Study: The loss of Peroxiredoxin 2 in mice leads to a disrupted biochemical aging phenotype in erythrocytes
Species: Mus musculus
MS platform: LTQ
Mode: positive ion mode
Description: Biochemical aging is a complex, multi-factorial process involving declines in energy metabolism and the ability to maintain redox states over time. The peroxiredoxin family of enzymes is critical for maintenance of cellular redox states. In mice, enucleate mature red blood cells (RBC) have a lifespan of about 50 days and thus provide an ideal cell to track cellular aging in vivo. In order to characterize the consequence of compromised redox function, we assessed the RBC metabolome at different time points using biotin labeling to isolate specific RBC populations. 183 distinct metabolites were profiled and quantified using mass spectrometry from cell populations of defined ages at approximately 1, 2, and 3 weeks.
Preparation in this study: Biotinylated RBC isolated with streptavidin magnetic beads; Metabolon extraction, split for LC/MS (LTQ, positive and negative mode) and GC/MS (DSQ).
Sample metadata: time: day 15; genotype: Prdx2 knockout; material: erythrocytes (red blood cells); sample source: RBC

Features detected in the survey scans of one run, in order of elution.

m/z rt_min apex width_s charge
243.1 3.22 1.2e4 5 -
460.2 3.22 9.1e3 3 -
520.2 3.23 4.6e4 2 1
534.3 3.24 4.6e4 2 1
187.1 3.24 2.6e4 47 -
127.2 3.24 1.9e4 87 -
226.1 3.24 1.7e4 5 -
461.9 3.24 1.5e4 3 -
355.2 3.24 7.0e3 6 -
410.9 3.25 3.9e4 6 -
412.5 3.25 1.4e4 4 -
441.1 3.25 1.4e4 3 -
259.2 3.25 1.2e4 4 -
548.3 3.25 6.3e3 2 -
309.1 3.25 6.3e3 16 -
361.2 3.26 3.1e4 2 1
349.2 3.26 1.5e4 2 -
266.0 3.26 8.9e3 3 -
272.0 3.26 8.4e3 3 -
378.4 3.26 7.2e3 5 -
295.2 3.27 1.3e4 3 -
296.2 3.27 1.1e4 3 -
337.2 3.27 9.8e3 5 -
517.1 3.27 9.5e3 2 1
411.6 3.27 4.3e4 6 -
409.2 3.27 1.5e4 10 -
125.1 3.27 1.1e4 21 -
336.5 3.27 7.2e3 3 -
252.1 3.28 9.2e3 33 -
303.2 3.28 6.4e3 5 -
376.1 3.28 6.1e3 3 -
254.1 3.29 9.3e3 12 -
124.1 3.30 5.8e4 21 -
411.6 3.30 5.5e4 10 -
413.0 3.30 1.2e4 9 -
805.3 3.30 9.2e3 11 -
315.1 3.30 8.7e3 4 -
485.1 3.31 1.1e4 2 -
564.3 3.33 4.4e4 2 1
578.3 3.34 3.5e4 1 1
